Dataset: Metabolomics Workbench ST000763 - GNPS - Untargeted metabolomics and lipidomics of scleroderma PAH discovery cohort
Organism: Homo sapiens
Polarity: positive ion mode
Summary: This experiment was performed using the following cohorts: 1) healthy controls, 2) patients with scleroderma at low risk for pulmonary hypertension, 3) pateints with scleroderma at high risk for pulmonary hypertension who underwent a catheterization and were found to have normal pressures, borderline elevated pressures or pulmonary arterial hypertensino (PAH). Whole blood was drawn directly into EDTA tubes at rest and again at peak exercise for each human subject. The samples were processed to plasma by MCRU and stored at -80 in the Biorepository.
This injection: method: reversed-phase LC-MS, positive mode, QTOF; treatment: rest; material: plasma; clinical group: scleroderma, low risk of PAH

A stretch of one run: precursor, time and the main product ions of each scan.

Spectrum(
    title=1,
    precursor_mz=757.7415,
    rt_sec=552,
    mz_values=np.array([55.0580, 83.0871, 100.1131, 337.2410, 338.2432, 697.5876, 757.7402]),
    intensity_values=np.array([2, 5, 77, 2, 2, 6, 100])
)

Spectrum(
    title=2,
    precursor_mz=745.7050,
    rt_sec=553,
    mz_values=np.array([70.0675, 88.0768, 88.1134, 184.0725, 604.5383, 646.5737, 743.3671, 745.7082]),
    intensity_values=np.array([1, 26, 17, 1, 1, 1, 1, 100])
)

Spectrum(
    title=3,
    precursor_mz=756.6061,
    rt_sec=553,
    mz_values=np.array([100.1125, 184.0733, 337.2415, 397.2903, 416.3084, 524.4745, 525.4805, 636.5227, 696.5834, 756.6049]),
    intensity_values=np.array([6, 3, 19, 2, 2, 1, 1, 1, 33, 100])
)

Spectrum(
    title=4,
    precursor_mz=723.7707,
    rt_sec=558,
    mz_values=np.array([59.0646, 88.1133, 268.2990, 340.2975, 368.3987, 608.5657, 618.6422, 636.6613, 660.6597, 663.4617, 688.6230, 688.6458, 706.6342, 723.7676]),
    intensity_values=np.array([5, 32, 6, 4, 3, 9, 14, 53, 2, 3, 13, 4, 3, 100])
)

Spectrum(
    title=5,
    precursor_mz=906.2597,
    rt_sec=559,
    mz_values=np.array([147.0623, 207.0331, 221.0822, 267.0000, 281.0488, 295.1022, 341.0167, 355.0684, 369.1167, 415.0379, 429.0869, 503.1108, 889.2118, 906.2545]),
    intensity_values=np.array([1, 1, 5, 1, 4, 1, 5, 13, 1, 2, 18, 1, 2, 100])
)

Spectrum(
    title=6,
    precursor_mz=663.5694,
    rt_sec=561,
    mz_values=np.array([147.1162, 161.1328, 243.2105, 277.2165, 295.2264, 369.3494, 495.2625, 551.3265, 607.3914, 663.5667]),
    intensity_values=np.array([2, 2, 2, 9, 24, 78, 3, 5, 5, 100])
)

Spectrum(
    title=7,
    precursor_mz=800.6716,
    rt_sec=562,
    mz_values=np.array([184.0726, 264.2679, 479.4065, 502.4960, 503.4091, 505.4250, 520.5096, 599.5004, 718.6003, 782.7352, 783.6441, 800.6685]),
    intensity_values=np.array([5, 16, 4, 15, 3, 3, 2, 13, 23, 84, 2, 100])
)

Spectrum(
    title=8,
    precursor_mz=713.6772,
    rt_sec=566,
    mz_values=np.array([411.3449, 412.3495, 439.3773, 440.3815, 467.4078, 468.4122, 495.4388, 496.4435, 523.4708, 524.4734, 551.4996, 552.5057]),
    intensity_values=np.array([4, 5, 63, 100, 18, 34, 30, 76, 5, 16, 12, 59])
)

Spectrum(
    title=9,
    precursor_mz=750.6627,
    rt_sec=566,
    mz_values=np.array([88.1139, 449.3609, 451.3770, 453.3905, 477.3920, 479.4068, 493.4277, 505.4259, 521.4554, 549.4848, 563.4969, 577.5168, 603.5360, 750.6534]),
    intensity_values=np.array([6, 4, 7, 3, 10, 9, 2, 4, 3, 47, 2, 4, 5, 100])
)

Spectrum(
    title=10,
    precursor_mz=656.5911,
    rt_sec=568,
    mz_values=np.array([161.1310, 253.2202, 271.2266, 281.0155, 309.0475, 369.3507, 383.3415, 439.3779, 591.3730, 621.4312, 639.4278, 639.5609, 639.5897, 656.5988]),
    intensity_values=np.array([4, 5, 5, 3, 20, 100, 5, 9, 19, 3, 10, 9, 6, 22])
)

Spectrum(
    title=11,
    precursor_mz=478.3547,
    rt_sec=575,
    mz_values=np.array([88.0760, 88.1140, 478.3549]),
    intensity_values=np.array([12, 100, 9])
)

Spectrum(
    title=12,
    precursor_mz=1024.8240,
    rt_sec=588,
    mz_values=np.array([100.1136, 184.0728, 797.6486, 798.6610, 845.5166, 899.6686, 900.7040, 925.7294, 964.5997, 964.6786, 1006.8817, 1021.6198]),
    intensity_values=np.array([22, 56, 17, 17, 9, 13, 5, 7, 5, 5, 100, 9])
)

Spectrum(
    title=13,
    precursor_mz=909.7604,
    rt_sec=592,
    mz_values=np.array([59.0627, 603.5161, 808.5900, 810.5718, 824.6812, 849.6921, 851.6995, 865.6587, 874.7853, 892.7018, 900.7407, 909.7618]),
    intensity_values=np.array([5, 1, 1, 1, 18, 4, 2, 1, 1, 1, 1, 100])
)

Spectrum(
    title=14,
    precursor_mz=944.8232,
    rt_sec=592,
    mz_values=np.array([203.1789, 269.2265, 287.2365, 337.2730, 361.2722, 597.4871, 599.5010, 621.4919, 623.5019, 625.5169, 645.4885, 647.5012, 649.5175, 927.7427]),
    intensity_values=np.array([5, 6, 7, 15, 3, 3, 35, 3, 100, 7, 3, 25, 3, 28])
)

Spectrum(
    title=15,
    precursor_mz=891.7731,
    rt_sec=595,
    mz_values=np.array([88.1140, 575.4970, 576.5009, 577.5123, 578.5197, 579.5212, 580.5226, 592.4987, 603.5246, 604.5317, 617.5155, 618.5190, 874.7431, 891.7734]),
    intensity_values=np.array([2, 3, 9, 8, 21, 25, 21, 3, 3, 8, 3, 4, 12, 100])
)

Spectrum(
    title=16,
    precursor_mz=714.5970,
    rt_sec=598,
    mz_values=np.array([133.1006, 135.1192, 147.1160, 149.1318, 161.1320, 203.1812, 215.1764, 259.2423, 367.3348, 369.3531, 385.3478, 714.6075]),
    intensity_values=np.array([2, 3, 2, 2, 4, 2, 4, 2, 19, 100, 8, 56])
)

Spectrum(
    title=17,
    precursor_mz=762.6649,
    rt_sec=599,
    mz_values=np.array([100.1128, 184.0725, 185.0761, 186.0749, 369.3384, 369.3645, 663.4261, 663.4788, 762.6708]),
    intensity_values=np.array([17, 44, 5, 3, 2, 2, 2, 3, 100])
)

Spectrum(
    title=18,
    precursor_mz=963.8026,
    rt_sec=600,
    mz_values=np.array([59.0628, 655.4989, 799.6784, 878.7041, 878.7411, 903.7123, 903.7400, 925.7158, 946.6465, 946.7130, 946.7787, 946.7916, 946.8065, 963.7950]),
    intensity_values=np.array([3, 2, 7, 4, 3, 3, 5, 4, 10, 2, 2, 2, 2, 100])
)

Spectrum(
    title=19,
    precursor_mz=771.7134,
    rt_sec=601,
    mz_values=np.array([468.4098, 469.4126, 495.4385, 496.4424, 497.4449, 498.4476, 524.4742, 525.4749, 526.4774, 551.5054, 552.5042, 553.5084, 554.5086, 771.7136]),
    intensity_values=np.array([3, 5, 6, 15, 28, 19, 4, 9, 8, 2, 6, 14, 12, 100])
)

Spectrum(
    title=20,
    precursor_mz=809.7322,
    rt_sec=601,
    mz_values=np.array([59.0628, 184.0716, 185.0750, 527.4701, 536.4781, 549.4776, 580.5382, 608.5523, 750.5172, 750.5847, 758.5891, 774.6226, 774.6523, 809.7265]),
    intensity_values=np.array([6, 4, 1, 1, 1, 1, 1, 2, 3, 3, 2, 2, 1, 100])
)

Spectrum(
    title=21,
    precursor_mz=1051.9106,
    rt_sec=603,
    mz_values=np.array([184.0731, 264.2697, 615.6232, 633.6368, 685.4622, 767.6590, 769.6583, 795.6685, 1000.8293, 1016.8184, 1033.9108, 1051.9091]),
    intensity_values=np.array([12, 1, 1, 1, 1, 1, 1, 2, 1, 1, 17, 100])
)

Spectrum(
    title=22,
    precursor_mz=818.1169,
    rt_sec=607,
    mz_values=np.array([184.0681, 184.0762, 185.0813, 518.5239, 520.5409, 800.7733, 800.7867]),
    intensity_values=np.array([6, 17, 4, 100, 6, 42, 15])
)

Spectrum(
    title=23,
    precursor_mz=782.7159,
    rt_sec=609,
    mz_values=np.array([184.0726, 481.4259, 495.4395, 509.4539, 523.4693, 537.4864, 551.5021, 565.5201, 579.5303, 593.5551, 723.4849, 723.5215, 782.7197]),
    intensity_values=np.array([25, 5, 14, 46, 25, 26, 9, 14, 2, 1, 1, 1, 100])
)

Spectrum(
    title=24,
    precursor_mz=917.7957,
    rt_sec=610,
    mz_values=np.array([88.0771, 88.1135, 89.1162, 100.1124, 603.5356, 604.5368, 605.5480, 606.5510, 615.5023, 616.5015, 639.4954, 661.4177, 899.8513, 900.7674]),
    intensity_values=np.array([9, 32, 3, 13, 7, 11, 47, 100, 3, 4, 3, 3, 4, 22])
)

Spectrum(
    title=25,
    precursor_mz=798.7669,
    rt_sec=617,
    mz_values=np.array([495.4399, 496.4441, 497.4442, 523.4697, 524.4736, 525.4775, 551.4992, 552.5052, 553.5060, 580.5332, 581.5394]),
    intensity_values=np.array([4, 16, 15, 28, 94, 100, 11, 41, 53, 9, 16])
)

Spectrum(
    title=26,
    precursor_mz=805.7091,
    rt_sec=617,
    mz_values=np.array([239.2322, 507.4790, 510.4905, 523.4790, 531.4672, 545.4467, 549.4857, 551.4990, 560.5015, 576.5060, 577.5211, 605.5687, 622.4753, 788.7161]),
    intensity_values=np.array([5, 6, 7, 57, 3, 2, 100, 37, 9, 3, 41, 3, 5, 8])
)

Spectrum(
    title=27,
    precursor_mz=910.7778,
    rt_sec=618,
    mz_values=np.array([264.2683, 551.5012, 563.4960, 565.5161, 589.5119, 613.5099, 623.4998, 630.6171, 637.5208, 828.7089, 892.8443, 893.7645, 904.7542, 910.7793]),
    intensity_values=np.array([2, 4, 6, 13, 3, 3, 2, 9, 4, 8, 10, 4, 5, 100])
)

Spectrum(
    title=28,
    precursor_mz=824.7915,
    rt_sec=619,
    mz_values=np.array([495.4418, 522.4565, 523.4658, 524.4734, 525.4788, 549.4847, 550.4889, 551.4932, 552.5038, 553.5073, 577.5174, 578.5178, 579.5242, 607.5577]),
    intensity_values=np.array([6, 7, 16, 25, 27, 24, 71, 100, 32, 37, 6, 21, 31, 7])
)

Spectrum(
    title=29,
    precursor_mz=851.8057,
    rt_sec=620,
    mz_values=np.array([549.4808, 550.4874, 551.4945, 552.5004, 553.5070, 554.5109, 575.4998, 576.5046, 577.5078, 578.5117, 579.5221, 580.5260, 605.5377, 606.5447]),
    intensity_values=np.array([5, 21, 36, 47, 44, 32, 11, 53, 100, 96, 25, 21, 6, 5])
)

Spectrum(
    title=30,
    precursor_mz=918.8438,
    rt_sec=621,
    mz_values=np.array([88.1134, 612.8830, 613.8889, 614.8939, 918.8307]),
    intensity_values=np.array([7, 8, 100, 24, 32])
)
